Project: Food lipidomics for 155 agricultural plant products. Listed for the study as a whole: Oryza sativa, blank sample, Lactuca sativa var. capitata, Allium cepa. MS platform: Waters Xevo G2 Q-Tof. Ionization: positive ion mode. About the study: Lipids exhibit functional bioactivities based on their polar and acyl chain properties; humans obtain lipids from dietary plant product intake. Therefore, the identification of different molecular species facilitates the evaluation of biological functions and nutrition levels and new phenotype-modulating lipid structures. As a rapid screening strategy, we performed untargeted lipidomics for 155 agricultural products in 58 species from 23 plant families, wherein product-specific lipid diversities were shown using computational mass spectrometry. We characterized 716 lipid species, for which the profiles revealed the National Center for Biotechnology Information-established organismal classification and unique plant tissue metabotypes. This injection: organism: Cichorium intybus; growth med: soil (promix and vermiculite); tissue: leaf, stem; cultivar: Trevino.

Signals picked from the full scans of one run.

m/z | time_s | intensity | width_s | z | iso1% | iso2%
710.450 | 405 | 3.4e2 | 2 | - | - | -
149.932 | 406 | 9.8e2 | 3 | - | - | -
716.536 | 406 | 4.4e2 | 2 | - | - | -
700.647 | 406 | 4.3e2 | 2 | - | - | -
392.288 | 406 | 4.1e2 | 18 | - | - | -
714.506 | 406 | 1.3e3 | 2 | 1 | 46 | -
887.712 | 406 | 1.1e3 | 2 | - | - | -
749.631 | 406 | 9.1e2 | 2 | - | - | -
593.470 | 406 | 6.4e2 | 5 | - | - | -
874.719 | 406 | 4.9e2 | 2 | - | - | -
808.556 | 406 | 3.8e2 | 2 | - | - | -
114.095 | 406 | 3.8e2 | 2 | - | - | -
846.710 | 406 | 6.1e2 | 1 | - | - | -
909.521 | 406 | 5.3e2 | 7 | - | - | -
681.609 | 406 | 4.3e2 | 5 | - | - | -
1445.941 | 406 | 4.1e2 | 5 | - | - | -
929.622 | 406 | 4.0e2 | 1 | - | - | -
786.599 | 406 | 3.9e2 | 2 | - | - | -
169.131 | 406 | 3.9e2 | 2 | - | - | -
128.109 | 406 | 3.6e2 | 1 | - | - | -
628.581 | 406 | 3.3e2 | 2 | - | - | -
558.512 | 406 | 7.2e2 | 2 | - | - | -
780.567 | 406 | 6.0e2 | 3 | - | - | -
554.441 | 406 | 6.0e2 | 6 | - | - | -
595.479 | 406 | 4.5e2 | 4 | - | - | -
810.632 | 406 | 3.3e2 | 2 | - | - | -
888.713 | 407 | 7.4e2 | 3 | - | - | -
708.652 | 407 | 7.2e2 | 4 | - | - | -
710.474 | 407 | 4.3e2 | 9 | - | - | -
885.551 | 407 | 3.9e2 | 2 | - | - | -
580.465 | 407 | 1.1e3 | 6 | - | - | -
606.569 | 407 | 7.0e2 | 2 | - | - | -
899.714 | 407 | 4.4e2 | 3 | - | - | -
555.445 | 407 | 3.7e2 | 2 | - | - | -
685.606 | 407 | 3.6e2 | 2 | - | - | -
596.490 | 407 | 3.3e2 | 2 | - | - | -
873.588 | 407 | 1.6e3 | 2 | 1 | 26 | -
1461.930 | 407 | 5.4e2 | 2 | - | - | -
870.626 | 407 | 4.8e2 | 6 | - | - | -
695.465 | 407 | 4.8e2 | 2 | - | - | -
899.759 | 407 | 4.7e2 | 3 | - | - | -
749.617 | 407 | 1.4e3 | 6 | 1 | 63 | -
188.959 | 407 | 8.2e2 | 10 | - | - | -
888.694 | 407 | 7.7e2 | 4 | - | - | -
338.344 | 407 | 7.2e2 | 3 | - | - | -
581.461 | 407 | 7.2e2 | 2 | - | - | -
720.666 | 407 | 5.3e2 | 1 | - | - | -
871.694 | 408 | 1.0e3 | 5 | - | - | -
761.571 | 408 | 4.9e2 | 4 | - | - | -
709.645 | 408 | 3.4e2 | 4 | - | - | -
681.606 | 408 | 3.4e2 | 3 | - | - | -
1463.974 | 408 | 1.4e3 | 12 | - | - | -
700.662 | 408 | 6.8e2 | 2 | - | - | -
713.496 | 408 | 6.4e2 | 6 | - | - | -
691.511 | 408 | 6.4e2 | 5 | - | - | -
594.475 | 408 | 5.3e2 | 4 | - | - | -
888.730 | 408 | 4.6e2 | 3 | - | - | -
391.283 | 408 | 1.5e3 | 23 | - | - | -
894.537 | 408 | 1.4e3 | 4 | - | - | -
552.431 | 408 | 7.9e2 | 5 | - | - | -
575.511 | 408 | 5.9e2 | 5 | - | - | -
699.479 | 408 | 3.9e2 | 3 | - | - | -
885.700 | 408 | 5.1e2 | 8 | - | - | -
716.501 | 408 | 4.9e2 | 2 | - | - | -
537.514 | 408 | 3.4e2 | 2 | - | - | -
619.577 | 408 | 3.1e2 | 5 | - | - | -
170.132 | 409 | 1.4e3 | 4 | - | - | -
873.708 | 409 | 1.3e3 | 2 | - | - | -
1008.810 | 409 | 4.7e2 | 2 | - | - | -
862.687 | 409 | 4.4e2 | 2 | - | - | -
695.456 | 409 | 3.8e2 | 2 | - | - | -
620.590 | 409 | 3.7e2 | 2 | - | - | -
900.763 | 409 | 3.3e2 | 1 | - | - | -
845.703 | 409 | 6.5e2 | 3 | - | - | -
855.508 | 409 | 6.1e2 | 4 | - | - | -
149.025 | 410 | 9.3e2 | 3 | - | - | -
552.522 | 410 | 7.8e2 | 2 | - | - | -
563.538 | 410 | 6.8e2 | 3 | - | - | -
697.479 | 410 | 5.5e2 | 3 | - | - | -
713.485 | 410 | 4.9e2 | 2 | - | - | -
858.530 | 410 | 4.6e2 | 3 | - | - | -
167.036 | 410 | 3.8e2 | 5 | - | - | -
786.584 | 410 | 3.5e2 | 2 | - | - | -
708.663 | 410 | 3.5e2 | 3 | - | - | -
757.534 | 410 | 3.3e2 | 2 | - | - | -
471.485 | 410 | 1.1e3 | 2 | - | - | -
899.734 | 410 | 8.5e2 | 2 | - | - | -
884.715 | 410 | 8.2e2 | 2 | - | - | -
1466.975 | 410 | 6.3e2 | 4 | - | - | -
710.457 | 410 | 6.1e2 | 2 | - | - | -
857.519 | 410 | 5.2e2 | 2 | 1 | 50 | -
563.520 | 410 | 5.2e2 | 3 | - | - | -
549.514 | 410 | 5.1e2 | 2 | - | - | -
1460.940 | 410 | 4.6e2 | 2 | - | - | -
171.150 | 410 | 3.6e2 | 10 | - | - | -
553.433 | 410 | 1.1e3 | 6 | - | - | -
1462.948 | 410 | 1.0e3 | 3 | - | - | -
537.430 | 410 | 5.5e2 | 1 | - | - | -
695.464 | 410 | 5.1e2 | 5 | - | - | -
741.720 | 410 | 4.7e2 | 3 | - | - | -
781.544 | 410 | 3.3e2 | 2 | - | - | -
1449.973 | 410 | 3.2e2 | 7 | - | - | -
874.616 | 410 | 6.2e2 | 4 | - | - | -
740.719 | 410 | 5.8e2 | 2 | - | - | -
1058.788 | 410 | 5.8e2 | 3 | - | - | -
701.658 | 410 | 4.1e2 | 2 | - | - | -
718.535 | 410 | 3.4e2 | 7 | - | - | -
845.690 | 411 | 8.8e2 | 2 | - | - | -
548.503 | 411 | 6.3e2 | 2 | - | - | -
1446.941 | 411 | 5.7e2 | 4 | - | - | -
1078.841 | 411 | 4.1e2 | 2 | 1 | 67 | -
715.521 | 411 | 8.6e2 | 1 | - | - | -
899.716 | 411 | 6.6e2 | 1 | - | - | -
766.651 | 411 | 5.4e2 | 2 | - | - | -
1470.938 | 411 | 4.8e2 | 1 | - | - | -
552.541 | 411 | 4.2e2 | 3 | - | - | -
531.517 | 411 | 4.0e2 | 2 | - | - | -
783.578 | 411 | 3.2e2 | 2 | - | - | -
712.493 | 411 | 1.5e3 | 10 | - | - | -
338.346 | 411 | 6.7e2 | 3 | - | - | -
903.541 | 411 | 5.5e2 | 7 | - | - | -
681.618 | 411 | 5.4e2 | 2 | - | - | -
1034.816 | 411 | 5.1e2 | 6 | - | - | -
901.026 | 411 | 9.1e2 | 5 | - | - | -
780.547 | 411 | 7.2e2 | 6 | - | - | -
892.536 | 411 | 5.6e2 | 4 | - | - | -
1467.985 | 411 | 5.4e2 | 6 | - | - | -
429.381 | 411 | 4.3e2 | 6 | - | - | -
685.598 | 411 | 4.2e2 | 7 | - | - | -
758.532 | 411 | 4.2e2 | 5 | - | - | -
792.568 | 411 | 3.8e2 | 3 | - | - | -
139.122 | 411 | 3.7e2 | 11 | - | - | -
576.509 | 411 | 3.4e2 | 8 | - | - | -
645.581 | 412 | 1.1e3 | 4 | 1 | 35 | -
660.624 | 412 | 9.7e2 | 4 | - | - | -
716.521 | 412 | 9.4e2 | 10 | - | - | -
149.026 | 412 | 8.6e2 | 3 | - | - | -
784.569 | 412 | 7.1e2 | 7 | 1 | 52 | -
111.093 | 412 | 6.7e2 | 6 | - | - | -
908.245 | 412 | 6.1e2 | 4 | - | - | -
760.578 | 412 | 5.3e2 | 4 | - | - | -
689.492 | 412 | 4.5e2 | 3 | - | - | -
549.520 | 412 | 4.4e2 | 9 | - | - | -
907.273 | 412 | 4.3e2 | 6 | - | - | -
1447.929 | 412 | 4.2e2 | 5 | 1 | 116 | -
1009.819 | 412 | 3.8e2 | 5 | - | - | -
749.637 | 412 | 3.6e2 | 7 | - | - | -
844.689 | 412 | 3.3e2 | 5 | - | - | -
748.618 | 412 | 3.2e2 | 6 | - | - | -
591.610 | 412 | 8.6e2 | 6 | - | - | -
922.686 | 412 | 8.3e2 | 7 | - | - | -
758.577 | 412 | 8.1e2 | 4 | - | - | -
149.933 | 412 | 8.0e2 | 14 | - | - | -
870.700 | 412 | 7.3e2 | 7 | - | - | -
627.565 | 412 | 3.7e2 | 7 | - | - | -
591.603 | 413 | 1.2e3 | 6 | - | - | -
901.530 | 413 | 1.1e3 | 7 | - | - | -
691.492 | 413 | 9.0e2 | 5 | - | - | -
865.727 | 413 | 7.2e2 | 5 | - | - | -
485.768 | 413 | 6.8e2 | 5 | - | - | -
169.135 | 413 | 4.9e2 | 8 | - | - | -
889.754 | 413 | 4.4e2 | 6 | - | - | -
190.968 | 413 | 4.2e2 | 5 | - | - | -
1445.928 | 413 | 3.8e2 | 4 | - | - | -
111.120 | 413 | 3.6e2 | 4 | - | - | -
870.605 | 413 | 3.4e2 | 6 | - | - | -
905.764 | 415 | 8.7e2 | 4 | 1 | 67 | -
886.722 | 415 | 7.0e2 | 7 | - | - | -
665.424 | 415 | 6.1e2 | 5 | - | - | -
688.478 | 415 | 5.8e2 | 4 | - | - | -
972.531 | 415 | 5.5e2 | 6 | - | - | -
906.791 | 415 | 5.4e2 | 6 | - | - | -
486.762 | 415 | 4.9e2 | 6 | - | - | -
554.449 | 415 | 4.0e2 | 5 | - | - | -
596.486 | 415 | 3.8e2 | 6 | - | - | -
588.572 | 415 | 3.4e2 | 4 | - | - | -
870.686 | 416 | 7.0e2 | 7 | - | - | -
923.680 | 416 | 6.9e2 | 6 | - | - | -
510.518 | 416 | 6.3e2 | 6 | - | - | -
608.628 | 416 | 5.4e2 | 6 | - | - | -
673.471 | 416 | 3.9e2 | 6 | - | - | -
831.737 | 416 | 3.9e2 | 6 | - | - | -
1466.987 | 417 | 1.1e3 | 7 | - | - | -
616.594 | 417 | 1.0e3 | 6 | - | - | -
902.036 | 417 | 8.0e2 | 8 | 2 | 149 | -
111.095 | 417 | 4.1e2 | 7 | - | - | -
898.723 | 417 | 1.3e3 | 12 | - | - | -
547.504 | 417 | 8.1e2 | 6 | - | - | -
759.556 | 417 | 4.5e2 | 7 | - | - | -
628.562 | 417 | 4.0e2 | 3 | - | - | -
573.482 | 417 | 3.6e2 | 12 | - | - | -
710.481 | 417 | 3.4e2 | 5 | - | - | -
582.467 | 417 | 3.3e2 | 5 | - | - | -
493.504 | 417 | 1.1e3 | 4 | - | - | -
615.600 | 417 | 1.1e3 | 6 | - | - | -
782.577 | 417 | 6.2e2 | 3 | 1 | 49 | -
421.441 | 417 | 4.4e2 | 2 | - | - | -
338.337 | 417 | 3.6e2 | 3 | - | - | -
577.565 | 417 | 3.3e2 | 2 | - | - | -
593.622 | 417 | 1.1e3 | 5 | - | - | -
690.516 | 417 | 1.1e3 | 4 | - | - | -
756.540 | 417 | 9.9e2 | 3 | - | - | -
874.745 | 417 | 7.4e2 | 4 | - | - | -
628.580 | 417 | 7.2e2 | 1 | - | - | -
760.559 | 417 | 6.1e2 | 7 | - | - | -
1470.959 | 417 | 4.8e2 | 4 | - | - | -
1462.990 | 418 | 1.3e3 | 5 | - | - | -
1467.012 | 418 | 9.1e2 | 3 | - | - | -
873.619 | 418 | 7.6e2 | 7 | - | - | -
594.612 | 418 | 7.1e2 | 6 | - | - | -
877.703 | 418 | 4.0e2 | 3 | - | - | -
520.511 | 418 | 9.2e2 | 3 | - | - | -
627.570 | 418 | 8.4e2 | 4 | - | - | -
894.546 | 418 | 7.3e2 | 4 | - | - | -
715.509 | 418 | 7.2e2 | 3 | - | - | -
563.579 | 418 | 6.9e2 | 3 | - | - | -
907.519 | 418 | 5.9e2 | 14 | - | - | -
717.527 | 418 | 5.4e2 | 10 | - | - | -
747.604 | 418 | 5.0e2 | 14 | - | - | -
1011.849 | 418 | 4.1e2 | 3 | - | - | -
873.730 | 418 | 4.0e2 | 5 | - | - | -
756.558 | 419 | 7.7e2 | 11 | - | - | -
552.418 | 419 | 4.1e2 | 3 | - | - | -
716.533 | 419 | 3.8e2 | 3 | - | - | -
536.520 | 419 | 3.4e2 | 2 | - | - | -
758.566 | 419 | 1.3e3 | 6 | 1 | 73 | -
520.522 | 419 | 9.1e2 | 2 | - | - | -
563.544 | 419 | 5.7e2 | 2 | - | - | -
551.421 | 419 | 4.7e2 | 12 | - | - | -
894.573 | 419 | 4.4e2 | 2 | - | - | -
942.785 | 419 | 4.0e2 | 2 | - | - | -
855.529 | 419 | 3.3e2 | 2 | - | - | -
761.588 | 419 | 3.2e2 | 3 | - | - | -
537.442 | 419 | 5.3e2 | 2 | - | - | -
767.632 | 419 | 3.2e2 | 1 | - | - | -
886.740 | 419 | 1.2e3 | 3 | - | - | -
619.641 | 419 | 6.3e2 | 9 | - | - | -
942.799 | 419 | 5.7e2 | 2 | - | - | -
697.486 | 419 | 4.3e2 | 9 | - | - | -
599.499 | 419 | 3.4e2 | 2 | - | - | -
695.454 | 420 | 6.0e2 | 2 | - | - | -
691.522 | 420 | 6.0e2 | 10 | - | - | -
564.574 | 420 | 5.8e2 | 2 | - | - | -
409.373 | 420 | 4.1e2 | 4 | - | - | -
848.279 | 420 | 3.8e2 | 2 | 1 | 63 | -
783.559 | 420 | 3.4e2 | 3 | - | - | -
553.447 | 420 | 5.0e2 | 10 | - | - | -
846.302 | 420 | 4.6e2 | 4 | - | - | -
1468.042 | 420 | 4.2e2 | 4 | - | - | -
847.270 | 420 | 4.1e2 | 3 | - | - | -
874.578 | 420 | 4.0e2 | 2 | - | - | -
279.159 | 420 | 3.8e2 | 1 | - | - | -
885.721 | 420 | 8.8e2 | 4 | - | - | -
535.502 | 420 | 8.0e2 | 3 | - | - | -
695.466 | 420 | 7.4e2 | 9 | - | - | -
188.958 | 420 | 5.9e2 | 6 | - | - | -
1448.987 | 420 | 4.2e2 | 3 | - | - | -
409.391 | 420 | 4.1e2 | 7 | - | - | -
338.344 | 420 | 4.0e2 | 2 | - | - | -
1470.957 | 420 | 3.7e2 | 2 | - | - | -
665.636 | 420 | 3.5e2 | 3 | - | - | -
778.535 | 420 | 3.5e2 | 2 | - | - | -
547.511 | 420 | 7.7e2 | 3 | - | - | -
537.423 | 420 | 5.9e2 | 3 | - | - | -
781.553 | 420 | 4.0e2 | 3 | - | - | -
884.708 | 421 | 8.5e2 | 15 | - | - | -
784.580 | 421 | 8.3e2 | 7 | - | - | -
1467.971 | 421 | 5.9e2 | 4 | - | - | -
887.763 | 421 | 5.7e2 | 3 | - | - | -
873.665 | 421 | 5.5e2 | 3 | - | - | -
1011.866 | 421 | 5.2e2 | 1 | - | - | -
445.377 | 421 | 4.4e2 | 7 | - | - | -
597.490 | 421 | 3.8e2 | 8 | - | - | -
786.599 | 421 | 3.6e2 | 4 | - | - | -
620.646 | 421 | 3.3e2 | 7 | - | - | -
607.581 | 421 | 3.3e2 | 3 | - | - | -
874.647 | 421 | 3.2e2 | 9 | - | - | -
901.773 | 421 | 7.3e2 | 9 | - | - | -
907.538 | 421 | 7.2e2 | 2 | - | - | -
429.375 | 421 | 7.1e2 | 5 | - | - | -
876.761 | 421 | 5.4e2 | 4 | - | - | -
912.767 | 421 | 4.5e2 | 4 | - | - | -
151.122 | 421 | 3.4e2 | 7 | - | - | -
445.357 | 422 | 9.1e2 | 4 | - | - | -
190.958 | 422 | 7.3e2 | 11 | - | - | -
750.596 | 422 | 7.3e2 | 5 | - | - | -
943.648 | 422 | 4.1e2 | 7 | - | - | -
896.545 | 422 | 3.5e2 | 6 | - | - | -
921.781 | 422 | 3.4e2 | 3 | - | - | -
578.589 | 422 | 1.0e3 | 7 | - | - | -
169.130 | 422 | 7.0e2 | 5 | - | - | -
596.477 | 422 | 6.3e2 | 7 | - | - | -
724.701 | 422 | 4.4e2 | 5 | - | - | -
392.293 | 422 | 3.4e2 | 13 | - | - | -
149.024 | 423 | 9.4e2 | 5 | - | - | -
672.626 | 423 | 4.1e2 | 4 | - | - | -
870.620 | 423 | 3.9e2 | 5 | - | - | -
900.768 | 424 | 1.3e3 | 11 | - | - | -
633.592 | 424 | 7.5e2 | 4 | - | - | -
579.579 | 424 | 5.6e2 | 6 | - | - | -
688.478 | 424 | 4.8e2 | 3 | - | - | -
902.753 | 424 | 4.5e2 | 6 | - | - | -
620.617 | 424 | 4.3e2 | 6 | - | - | -
816.668 | 425 | 5.2e2 | 4 | - | - | -
183.149 | 425 | 3.8e2 | 6 | - | - | -
549.524 | 425 | 3.3e2 | 6 | - | - | -
894.539 | 426 | 1.5e3 | 7 | - | - | -
1010.844 | 426 | 1.0e3 | 7 | - | - | -
1469.951 | 426 | 7.8e2 | 9 | - | - | -
715.512 | 426 | 7.3e2 | 11 | - | - | -
760.588 | 426 | 6.4e2 | 16 | - | - | -
695.449 | 426 | 5.0e2 | 12 | - | - | -
883.695 | 426 | 5.0e2 | 8 | - | - | -
869.703 | 426 | 4.7e2 | 5 | - | - | -
1445.947 | 426 | 3.6e2 | 6 | - | - | -
840.676 | 426 | 1.5e3 | 5 | 1 | 70 | -
928.741 | 426 | 1.4e3 | 5 | 1 | 33 | -
577.555 | 426 | 9.8e2 | 5 | - | - | -
826.676 | 426 | 9.0e2 | 3 | - | - | -
882.705 | 426 | 8.6e2 | 5 | - | - | -
870.636 | 426 | 5.8e2 | 6 | - | - | -
1463.012 | 426 | 5.6e2 | 3 | - | - | -
580.578 | 426 | 4.2e2 | 5 | - | - | -
203.180 | 426 | 4.0e2 | 5 | - | - | -
1451.028 | 426 | 3.6e2 | 7 | - | - | -
792.556 | 426 | 3.3e2 | 13 | - | - | -
714.518 | 427 | 1.5e3 | 9 | - | - | -
691.514 | 427 | 8.6e2 | 14 | 1 | 34 | -
614.613 | 427 | 7.6e2 | 8 | - | - | -
817.608 | 427 | 7.5e2 | 5 | - | - | -
782.549 | 427 | 6.8e2 | 6 | - | - | -
893.517 | 428 | 5.4e2 | 8 | - | - | -
752.614 | 429 | 1.1e3 | 5 | - | - | -
882.687 | 429 | 7.9e2 | 5 | - | - | -
752.648 | 429 | 6.5e2 | 5 | - | - | -
756.545 | 429 | 5.8e2 | 5 | - | - | -
871.696 | 429 | 4.4e2 | 7 | - | - | -
961.762 | 430 | 1.2e3 | 5 | 1 | 39 | -
904.737 | 430 | 8.1e2 | 7 | - | - | -
628.577 | 430 | 6.8e2 | 5 | - | - | -
1449.992 | 430 | 5.4e2 | 13 | 1 | 67 | -
1007.846 | 430 | 4.5e2 | 5 | - | - | -
1037.844 | 430 | 3.1e2 | 6 | - | - | -
1007.806 | 430 | 1.1e3 | 6 | 1 | 43 | -
911.655 | 430 | 1.0e3 | 5 | - | - | -
1020.825 | 430 | 7.1e2 | 5 | - | - | -
1469.011 | 430 | 6.9e2 | 7 | - | - | -
118.084 | 430 | 5.9e2 | 5 | - | - | -
627.579 | 430 | 5.5e2 | 7 | - | - | -
846.713 | 430 | 5.0e2 | 4 | - | - | -
947.763 | 430 | 4.5e2 | 6 | - | - | -
978.778 | 430 | 4.0e2 | 5 | - | - | -
780.541 | 430 | 3.8e2 | 5 | - | - | -
891.548 | 430 | 3.6e2 | 6 | - | - | -
901.733 | 430 | 3.6e2 | 4 | - | - | -
171.135 | 430 | 3.4e2 | 5 | - | - | -
1021.854 | 430 | 3.2e2 | 4 | - | - | -
902.034 | 431 | 1.5e3 | 6 | 1 | 61 | -
749.614 | 431 | 4.9e2 | 5 | - | - | -
904.542 | 431 | 4.2e2 | 2 | - | - | -
767.683 | 431 | 3.3e2 | 6 | - | - | -
1080.878 | 431 | 3.2e2 | 4 | - | - | -
942.639 | 432 | 4.2e2 | 7 | - | - | -
188.957 | 432 | 8.9e2 | 12 | - | - | -
493.495 | 432 | 7.6e2 | 7 | - | - | -
689.501 | 433 | 3.8e2 | 5 | - | - | -
619.620 | 433 | 3.3e2 | 5 | - | - | -
610.607 | 433 | 3.2e2 | 3 | - | - | -
852.708 | 433 | 6.6e2 | 5 | 1 | 86 | -
946.773 | 433 | 6.2e2 | 5 | - | - | -
510.526 | 433 | 5.8e2 | 11 | - | - | -
894.554 | 433 | 5.4e2 | 3 | - | - | -
786.598 | 433 | 3.7e2 | 10 | - | - | -
296.332 | 434 | 6.2e2 | 3 | - | - | -
759.574 | 434 | 6.0e2 | 5 | - | - | -
543.487 | 434 | 5.0e2 | 2 | - | - | -
916.537 | 434 | 5.0e2 | 6 | - | - | -
920.766 | 434 | 4.4e2 | 7 | - | - | -
902.776 | 434 | 3.2e2 | 4 | - | - | -
878.726 | 435 | 1.3e3 | 4 | - | - | -
900.520 | 435 | 7.8e2 | 2 | 2 | 114 | -
915.788 | 435 | 5.2e2 | 3 | - | - | -
900.738 | 435 | 5.2e2 | 2 | - | - | -
882.725 | 435 | 4.3e2 | 5 | - | - | -
1468.032 | 435 | 1.4e3 | 6 | - | - | -
580.561 | 435 | 7.7e2 | 4 | - | - | -
628.593 | 435 | 5.3e2 | 4 | - | - | -
780.558 | 435 | 5.2e2 | 9 | - | - | -
736.676 | 435 | 4.0e2 | 2 | - | - | -
167.033 | 435 | 3.8e2 | 6 | - | - | -
945.757 | 435 | 3.7e2 | 3 | - | - | -
903.031 | 435 | 3.6e2 | 3 | - | - | -
716.501 | 435 | 3.2e2 | 2 | - | - | -
190.954 | 436 | 7.7e2 | 6 | - | - | -
715.513 | 436 | 7.1e2 | 5 | - | - | -
785.557 | 436 | 5.1e2 | 4 | - | - | -
901.729 | 436 | 4.1e2 | 4 | - | - | -
445.374 | 436 | 3.5e2 | 1 | - | - | -
673.489 | 436 | 3.5e2 | 6 | - | - | -
916.039 | 436 | 8.0e2 | 1 | - | - | -
